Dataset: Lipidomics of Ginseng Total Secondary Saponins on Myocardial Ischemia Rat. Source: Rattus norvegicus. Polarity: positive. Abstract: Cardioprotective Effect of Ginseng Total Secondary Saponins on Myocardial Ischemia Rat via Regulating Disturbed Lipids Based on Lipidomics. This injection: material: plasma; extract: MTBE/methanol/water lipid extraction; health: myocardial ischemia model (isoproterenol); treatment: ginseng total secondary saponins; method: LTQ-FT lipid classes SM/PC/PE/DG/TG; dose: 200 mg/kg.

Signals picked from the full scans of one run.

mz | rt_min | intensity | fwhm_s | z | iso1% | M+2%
403.233 | 10.14 | 3.3e4 | 26 | - | - | -
578.418 | 10.17 | 6.4e4 | 6 | 1 | 31 | -
566.382 | 10.20 | 4.3e5 | 8 | 1 | 32 | 6
588.363 | 10.20 | 1.5e5 | 8 | - | - | -
524.371 | 10.20 | 8.1e4 | 6 | 1 | 32 | -
496.340 | 10.20 | 2.9e4 | 6 | - | - | -
792.595 | 10.29 | 3.3e4 | 20 | - | - | -
589.367 | 10.32 | 4.0e4 | 9 | - | - | -
697.541 | 10.32 | 3.6e4 | 31 | - | - | -
538.423 | 10.34 | 4.5e4 | 6 | 1 | 32 | -
701.493 | 10.37 | 1.5e5 | 8 | 1 | 36 | -
814.577 | 10.37 | 1.1e5 | 7 | 1 | 41 | -
733.453 | 10.48 | 4.3e4 | 5 | - | - | -
403.232 | 10.48 | 2.6e4 | 6 | - | - | -
403.233 | 10.54 | 2.3e4 | 12 | - | - | -
717.458 | 10.56 | 2.7e5 | 5 | 1 | 42 | 10
425.215 | 10.62 | 3.0e4 | 10 | - | - | -
580.434 | 10.78 | 6.3e4 | 7 | 1 | 34 | -
559.418 | 10.79 | 4.8e4 | 7 | 1 | 31 | -
948.719 | 10.79 | 2.1e4 | 6 | 1 | 42 | -
606.449 | 10.82 | 8.0e4 | 7 | 1 | 32 | -
447.345 | 10.82 | 6.3e4 | 8 | 1 | 27 | -
493.400 | 10.82 | 5.9e4 | 11 | 1 | 28 | -
904.694 | 10.82 | 3.1e4 | 5 | 1 | 50 | -
589.428 | 10.82 | 2.8e4 | 5 | - | - | -
425.215 | 10.82 | 2.0e4 | 9 | - | - | -
470.420 | 10.84 | 3.4e4 | 9 | 1 | 36 | -
860.667 | 10.84 | 3.0e4 | 7 | - | - | -
442.389 | 10.87 | 1.4e5 | 13 | 1 | 28 | -
816.640 | 10.88 | 3.5e4 | 7 | 1 | 40 | -
815.581 | 10.90 | 2.3e4 | 5 | - | - | -
772.614 | 10.92 | 3.4e4 | 8 | 1 | 65 | -
696.538 | 10.93 | 1.2e5 | 6 | - | - | -
809.622 | 10.93 | 9.5e4 | 6 | 1 | 37 | 9
679.511 | 10.93 | 4.6e4 | 10 | 1 | 46 | -
588.364 | 10.95 | 6.7e4 | 5 | - | - | -
567.385 | 10.95 | 5.0e4 | 6 | - | - | -
728.588 | 10.95 | 3.2e4 | 6 | - | - | -
524.371 | 10.96 | 4.6e4 | 5 | - | - | -
496.340 | 10.96 | 2.4e4 | 4 | - | - | -
798.588 | 11.01 | 1.1e6 | 6 | 1 | 49 | 11
803.543 | 11.01 | 7.7e5 | 7 | 1 | 52 | 13
819.517 | 11.01 | 1.2e5 | 6 | 1 | 39 | -
454.293 | 11.01 | 8.0e4 | 8 | - | - | -
429.240 | 11.01 | 6.7e4 | 10 | - | - | -
684.562 | 11.01 | 3.3e4 | 8 | - | - | -
478.389 | 11.02 | 2.0e4 | 8 | - | - | -
566.455 | 11.04 | 3.2e4 | 8 | - | - | -
675.676 | 11.05 | 5.5e5 | 4 | 1 | 47 | 10
728.619 | 11.05 | 1.6e5 | 5 | 1 | 58 | -
413.266 | 11.05 | 1.6e5 | 9 | - | - | -
408.311 | 11.05 | 1.4e5 | 7 | 1 | 22 | -
810.537 | 11.05 | 2.4e4 | 14 | - | - | -
754.635 | 11.05 | 2.4e4 | 7 | - | - | -
449.338 | 11.05 | 2.2e4 | 6 | - | - | -
459.322 | 11.07 | 8.2e4 | 9 | 1 | 33 | -
420.259 | 11.07 | 6.9e4 | 12 | - | - | -
436.342 | 11.07 | 6.3e4 | 9 | - | - | -
640.442 | 11.07 | 5.2e4 | 6 | - | - | -
492.405 | 11.07 | 3.3e4 | 8 | - | - | -
849.599 | 11.07 | 2.3e4 | 5 | - | - | -
520.436 | 11.07 | 1.9e4 | 15 | - | - | -
594.449 | 11.08 | 4.1e4 | 5 | - | - | -
403.233 | 11.19 | 4.4e4 | 26 | - | - | -
736.512 | 11.21 | 3.1e4 | 9 | - | - | -
815.492 | 11.21 | 2.8e4 | 33 | - | - | -
425.215 | 11.21 | 2.8e4 | 14 | - | - | -
598.431 | 11.24 | 5.2e4 | 7 | 1 | 43 | -
835.521 | 11.27 | 2.9e4 | 6 | 1 | 50 | -
459.322 | 11.30 | 2.0e4 | 5 | - | - | -
454.293 | 11.33 | 1.8e4 | 17 | - | - | -
541.355 | 11.35 | 5.4e4 | 7 | 1 | 42 | -
490.345 | 11.35 | 5.2e4 | 6 | 1 | 28 | -
574.439 | 11.35 | 2.1e4 | 5 | - | - | -
608.465 | 11.39 | 1.2e5 | 7 | 1 | 27 | -
634.480 | 11.42 | 5.2e4 | 6 | 1 | 43 | -
756.650 | 11.49 | 2.1e4 | 5 | - | - | -
801.552 | 11.55 | 8.9e4 | 5 | 1 | 57 | -
717.553 | 11.63 | 4.0e4 | 5 | - | - | -
524.371 | 11.64 | 2.0e4 | 11 | - | - | -
828.553 | 11.67 | 4.1e4 | 5 | - | - | -
799.592 | 11.67 | 2.5e4 | 6 | - | - | -
680.514 | 11.67 | 2.2e4 | 9 | - | - | -
675.543 | 11.69 | 2.2e5 | 6 | 1 | 42 | -
566.382 | 11.70 | 1.4e5 | 12 | 1 | 34 | -
878.570 | 11.70 | 4.5e4 | 4 | - | - | -
814.577 | 11.70 | 3.7e4 | 10 | 1 | 64 | -
775.575 | 11.73 | 9.5e4 | 5 | 1 | 54 | -
778.538 | 11.73 | 6.0e4 | 5 | - | - | -
701.558 | 11.75 | 2.9e6 | 5 | 1 | 39 | 9
723.541 | 11.75 | 1.5e5 | 5 | 1 | 45 | -
780.554 | 11.76 | 1.6e5 | 5 | 1 | 44 | -
620.488 | 11.76 | 4.3e4 | 8 | - | - | -
697.541 | 11.76 | 4.2e4 | 18 | - | - | -
900.559 | 11.81 | 3.9e4 | 5 | - | - | -
680.514 | 11.81 | 2.3e4 | 7 | - | - | -
854.569 | 11.83 | 5.4e5 | 5 | 1 | 55 | 17
804.554 | 11.86 | 1.6e5 | 7 | 1 | 49 | -
809.622 | 11.86 | 8.9e4 | 30 | - | - | -
701.493 | 11.86 | 4.8e4 | 7 | - | - | -
754.538 | 11.87 | 6.6e4 | 4 | 1 | 44 | -
876.559 | 11.92 | 8.4e5 | 4 | 1 | 49 | 13
689.558 | 11.92 | 2.9e5 | 5 | 1 | 31 | -
730.538 | 11.92 | 2.7e5 | 5 | 1 | 54 | -
428.410 | 11.92 | 1.4e5 | 6 | - | - | -
792.595 | 11.92 | 4.5e4 | 28 | - | - | -
727.574 | 11.92 | 3.7e4 | 5 | - | - | -
830.569 | 11.93 | 1.1e6 | 7 | 1 | 55 | 15
852.560 | 11.96 | 3.6e5 | 5 | 1 | 43 | -
792.554 | 11.96 | 6.0e4 | 6 | - | - | -
531.408 | 11.96 | 5.7e4 | 5 | - | - | -
780.553 | 11.98 | 2.4e5 | 8 | 1 | 38 | -
902.575 | 11.98 | 1.4e5 | 4 | - | - | -
696.538 | 11.98 | 1.1e5 | 23 | - | - | -
679.511 | 11.98 | 6.0e4 | 29 | - | - | -
806.515 | 11.99 | 4.8e4 | 4 | - | - | -
756.554 | 12.01 | 5.7e5 | 7 | 1 | 53 | 9
738.528 | 12.01 | 2.1e5 | 4 | 1 | 37 | -
828.550 | 12.01 | 7.4e4 | 5 | - | - | -
807.497 | 12.01 | 2.3e4 | 6 | - | - | -
810.625 | 12.04 | 3.4e4 | 29 | - | - | -
782.568 | 12.05 | 3.2e6 | 4 | 1 | 46 | 10
718.537 | 12.07 | 6.0e5 | 5 | 1 | 42 | -
890.575 | 12.07 | 2.0e5 | 4 | - | - | -
804.551 | 12.07 | 6.8e4 | 5 | - | - | -
703.574 | 12.11 | 4.8e6 | 9 | 1 | 38 | 8
806.569 | 12.13 | 5.2e6 | 5 | 1 | 50 | 14
904.592 | 12.13 | 6.8e5 | 4 | 1 | 51 | -
403.284 | 12.13 | 1.3e5 | 6 | 2 | 37 | -
744.554 | 12.14 | 1.2e5 | 7 | - | - | -
703.610 | 12.14 | 3.4e4 | 6 | - | - | -
806.521 | 12.16 | 3.9e4 | 4 | - | - | -
806.615 | 12.16 | 2.8e4 | 6 | - | - | -
703.486 | 12.16 | 2.0e4 | 7 | - | - | -
832.585 | 12.19 | 2.6e5 | 5 | 1 | 56 | -
749.532 | 12.19 | 8.7e4 | 17 | - | - | -
703.640 | 12.19 | 2.4e4 | 7 | - | - | -
766.559 | 12.20 | 2.8e6 | 12 | 1 | 44 | 11
729.590 | 12.22 | 1.2e5 | 4 | - | - | -
577.519 | 12.23 | 1.0e5 | 6 | - | - | -
703.617 | 12.23 | 3.2e4 | 11 | - | - | -
782.568 | 12.26 | 4.9e6 | 5 | 1 | 46 | 12
808.585 | 12.28 | 4.5e5 | 13 | 1 | 55 | 17
759.528 | 12.31 | 3.6e4 | 7 | - | - | -
758.568 | 12.32 | 9.2e6 | 7 | 1 | 45 | 10
792.590 | 12.33 | 5.8e4 | 13 | - | - | -
784.584 | 12.38 | 1.7e6 | 7 | 1 | 48 | 12
762.528 | 12.41 | 9.2e5 | 23 | 1 | 44 | 13
796.585 | 12.44 | 2.6e5 | 4 | 1 | 54 | -
768.590 | 12.45 | 7.3e5 | 5 | 1 | 52 | -
834.600 | 12.47 | 7.2e6 | 5 | 1 | 53 | 14
417.300 | 12.47 | 1.8e5 | 4 | - | - | -
772.585 | 12.48 | 6.7e5 | 5 | 1 | 43 | -
794.605 | 12.48 | 5.3e5 | 6 | 1 | 52 | 13
820.620 | 12.48 | 6.7e4 | 5 | - | - | -
810.625 | 12.48 | 3.4e4 | 8 | - | - | -
744.590 | 12.51 | 2.0e5 | 4 | - | - | -
734.569 | 12.53 | 1.9e6 | 4 | 1 | 40 | 8
731.606 | 12.53 | 7.4e5 | 4 | 1 | 47 | -
809.623 | 12.53 | 6.3e4 | 15 | - | - | -
836.617 | 12.57 | 3.4e5 | 6 | 1 | 55 | -
760.585 | 12.59 | 2.8e6 | 6 | 1 | 47 | 10
810.600 | 12.60 | 9.5e6 | 5 | 1 | 47 | 13
405.300 | 12.60 | 2.7e5 | 5 | - | - | -
692.522 | 12.65 | 1.9e5 | 5 | - | - | -
809.653 | 12.65 | 1.4e5 | 9 | 1 | 53 | -
786.599 | 12.66 | 1.2e7 | 5 | 1 | 50 | 11
812.616 | 12.74 | 9.5e5 | 8 | 1 | 47 | -
788.582 | 12.74 | 6.1e4 | 19 | - | - | -
718.537 | 12.75 | 5.6e6 | 11 | 1 | 43 | 10
794.604 | 12.75 | 1.0e5 | 4 | - | - | -
720.590 | 12.78 | 1.5e5 | 5 | - | - | -
718.577 | 12.78 | 7.2e4 | 7 | - | - | -
718.497 | 12.78 | 6.6e4 | 8 | - | - | -
746.605 | 12.80 | 4.5e5 | 4 | 1 | 38 | -
796.621 | 12.80 | 1.7e5 | 4 | - | - | -
814.623 | 12.80 | 1.3e5 | 7 | - | - | -
718.454 | 12.80 | 3.7e4 | 9 | - | - | -
838.632 | 12.81 | 4.2e5 | 5 | 1 | 66 | 12
800.616 | 12.81 | 3.6e5 | 5 | 1 | 51 | -
772.620 | 12.83 | 1.0e5 | 4 | - | - | -
740.520 | 12.86 | 9.0e4 | 11 | - | - | -
762.600 | 12.87 | 1.8e6 | 4 | 1 | 50 | 10
787.659 | 12.90 | 9.5e4 | 6 | 1 | 43 | -
759.637 | 12.92 | 2.4e5 | 7 | 1 | 46 | -
788.616 | 12.93 | 2.4e6 | 6 | 1 | 49 | 12
811.668 | 12.95 | 3.4e6 | 6 | 1 | 52 | 13
785.653 | 12.95 | 7.3e5 | 9 | 1 | 44 | -
814.631 | 12.95 | 5.9e5 | 7 | 1 | 49 | 12
833.651 | 12.98 | 8.6e4 | 6 | - | - | -
840.648 | 12.98 | 7.4e4 | 8 | - | - | -
824.653 | 12.99 | 6.9e4 | 4 | - | - | -
763.533 | 12.99 | 4.1e4 | 4 | - | - | -
776.616 | 13.02 | 9.3e4 | 5 | - | - | -
746.569 | 13.02 | 7.0e4 | 4 | - | - | -
762.528 | 13.02 | 5.0e4 | 8 | - | - | -
809.622 | 13.04 | 1.3e5 | 10 | - | - | -
766.559 | 13.04 | 9.3e4 | 7 | - | - | -
679.511 | 13.04 | 8.0e4 | 10 | - | - | -
866.664 | 13.04 | 7.8e4 | 4 | 1 | 62 | -
